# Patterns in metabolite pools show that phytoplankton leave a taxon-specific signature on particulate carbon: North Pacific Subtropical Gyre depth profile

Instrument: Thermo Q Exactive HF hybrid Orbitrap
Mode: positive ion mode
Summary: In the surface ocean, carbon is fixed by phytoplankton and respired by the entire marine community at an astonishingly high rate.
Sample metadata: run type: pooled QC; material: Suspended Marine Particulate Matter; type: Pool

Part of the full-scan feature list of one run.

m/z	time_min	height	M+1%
195.123	4.20	6.0e4	-
507.208	4.20	2.2e4	-
146.980	4.21	2.2e4	-
272.186	4.21	2.6e4	-
99.014	4.21	2.4e4	-
384.162	4.23	8.2e4	-
382.150	4.23	7.3e4	-
231.567	4.23	4.0e4	-
405.135	4.24	1.1e5	-
252.080	4.24	4.7e4	-
377.146	4.24	3.2e4	-
465.231	4.25	2.2e5	20
443.249	4.25	1.9e5	23
488.307	4.25	1.6e5	23
99.014	4.25	2.2e4	-
183.989	4.26	2.0e4	-
153.055	4.27	3.3e4	-
141.984	4.29	2.0e4	-
99.014	4.31	2.1e4	-
195.123	4.32	8.3e4	-
94.046	4.33	8.0e4	-
153.033	4.33	7.0e4	-
152.036	4.33	7.0e4	-
182.033	4.33	6.5e4	-
128.020	4.33	6.3e4	-
141.007	4.33	3.8e4	-
100.025	4.33	2.3e4	-
168.565	4.33	2.1e4	-
156.966	4.33	2.1e4	-
392.240	4.33	2.0e4	-
375.163	4.34	2.0e4	-
370.208	4.35	5.9e4	-
474.256	4.35	2.8e4	-
195.123	4.35	8.0e4	-
405.176	4.35	7.8e4	22
371.132	4.35	4.8e4	-
394.208	4.35	3.5e4	-
216.096	4.36	7.5e4	-
99.014	4.36	2.2e4	-
157.086	4.37	2.0e4	-
468.245	4.37	4.6e4	-
496.223	4.39	3.9e4	63
428.213	4.40	2.1e4	-
470.260	4.42	2.4e4	-
447.184	4.42	5.0e4	24
442.229	4.42	2.1e4	-
216.096	4.43	7.3e4	-
260.128	4.44	8.3e4	-
195.123	4.44	7.7e4	-
99.014	4.44	3.0e4	-
111.081	4.44	2.1e4	-
141.984	4.45	2.3e4	-
348.156	4.46	4.3e4	-
288.182	4.48	3.7e4	-
141.984	4.48	2.5e4	-
285.131	4.49	2.0e4	-
141.984	4.53	2.5e4	-
422.239	4.54	1.1e5	23
456.163	4.54	6.9e4	25
301.129	4.54	2.8e4	-
359.170	4.54	8.2e4	21
442.590	4.56	2.8e4	93
216.095	4.58	5.8e4	-
340.260	4.58	4.4e4	-
169.998	4.58	2.6e4	-
141.984	4.58	2.3e4	-
200.991	4.58	2.0e4	-
99.045	4.59	2.8e5	-
303.144	4.59	4.8e4	-
364.197	4.59	2.9e4	-
162.998	4.59	2.0e4	-
359.110	4.59	1.9e4	-
180.054	4.60	7.2e4	-
382.208	4.60	2.6e4	-
216.096	4.60	7.0e4	-
401.179	4.60	5.5e4	-
396.223	4.60	4.2e4	-
424.254	4.60	2.5e4	-
141.984	4.60	2.4e4	-
195.123	4.61	1.0e5	-
141.047	4.61	8.9e4	-
99.532	4.61	4.0e4	-
361.186	4.61	3.1e4	-
126.055	4.61	2.3e4	-
111.081	4.61	2.1e4	-
450.234	4.61	1.9e4	-
344.255	4.62	2.1e4	-
359.208	4.62	2.1e4	-
419.190	4.63	3.3e4	-
340.197	4.63	2.5e4	-
345.152	4.64	2.6e4	-
542.294	4.66	3.2e4	60
447.246	4.66	2.9e4	-
99.014	4.67	2.6e4	-
116.053	4.68	2.4e4	-
200.991	4.68	2.0e4	-
234.093	4.70	6.9e4	20
488.271	4.70	4.0e4	-
467.179	4.70	3.4e4	-
403.730	4.70	2.8e4	-
99.014	4.74	2.7e4	-
195.123	4.74	6.6e4	-
197.117	4.74	5.4e4	-
336.202	4.75	3.6e4	-
308.171	4.75	2.2e4	-
439.249	4.75	2.0e4	-
313.126	4.76	8.2e4	-
111.021	4.77	2.0e5	-
214.065	4.77	2.8e4	-
426.709	4.77	2.5e4	-
364.233	4.77	2.5e4	-
166.080	4.78	2.6e4	-
141.984	4.79	2.3e4	-
127.039	4.80	3.0e5	-
141.047	4.80	8.2e4	-
195.123	4.80	7.3e4	-
113.024	4.80	6.9e4	-
111.045	4.80	5.2e4	-
126.055	4.80	3.8e4	-
115.039	4.80	3.5e4	-
231.116	4.80	3.1e4	-
99.014	4.81	2.6e4	-
389.857	4.82	6.2e4	52
480.601	4.82	2.2e4	84
134.072	4.82	2.0e4	-
180.073	4.84	1.1e5	-
442.229	4.84	5.2e4	-
447.184	4.84	4.9e4	-
482.260	4.84	3.9e4	-
419.192	4.84	3.5e4	-
407.192	4.84	2.1e4	-
188.564	4.85	7.1e4	-
295.178	4.85	7.1e4	24
303.176	4.86	4.4e4	27
200.991	4.86	2.0e4	-
485.238	4.86	2.2e4	-
141.984	4.87	2.3e4	-
111.081	4.87	1.9e4	-
135.096	4.90	7.2e4	-
489.197	4.90	3.2e4	-
279.207	4.90	2.0e4	-
134.090	4.90	8.8e4	-
548.273	4.90	5.7e4	29
141.983	4.90	2.3e4	-
318.182	4.93	2.8e4	-
182.108	4.94	2.4e5	9
180.094	4.94	1.3e5	-
301.102	4.94	5.2e4	-
183.989	4.94	2.2e4	-
151.055	4.95	1.5e5	14
151.092	4.95	1.4e5	12
265.055	4.95	6.5e4	-
171.568	4.95	5.9e4	-
306.081	4.95	4.7e4	-
215.063	4.95	2.6e4	-
166.080	4.95	2.4e4	-
197.097	4.95	2.2e4	-
160.060	4.95	2.2e4	-
133.084	4.96	2.7e5	-
136.100	4.96	4.6e4	-
150.085	4.96	4.3e4	-
317.075	4.96	4.3e4	-
122.089	4.96	2.8e4	-
277.056	4.96	2.4e4	-
180.096	4.96	1.1e5	-
366.203	4.97	2.2e4	-
336.192	4.98	2.2e4	-
123.097	4.98	2.2e4	-
313.155	4.99	8.1e4	16
401.179	4.99	2.9e4	-
361.186	4.99	2.1e4	-
396.223	4.99	2.0e4	-
324.202	5.00	1.9e4	-
199.988	5.01	3.7e5	-
111.044	5.01	1.7e5	-
113.024	5.01	9.5e4	-
110.061	5.01	9.4e4	-
195.123	5.01	8.6e4	10
96.045	5.01	7.3e4	-
99.045	5.01	5.4e4	-
141.047	5.01	5.3e4	-
126.055	5.01	4.6e4	-
111.081	5.01	2.7e4	-
141.055	5.01	2.6e4	-
416.251	5.01	2.2e4	45
142.086	5.01	2.2e4	-
537.253	5.02	1.8e5	25
515.271	5.02	1.4e5	29
560.329	5.02	8.9e4	27
177.055	5.02	3.7e4	-
368.161	5.02	2.8e4	-
183.988	5.02	2.1e4	-
298.615	5.02	2.0e4	-
391.227	5.02	2.3e4	-
216.096	5.03	5.6e4	-
183.989	5.06	2.1e4	-
309.228	5.08	2.0e4	-
200.992	5.08	2.1e4	-
195.123	5.10	6.9e4	-
438.751	5.10	2.6e4	51
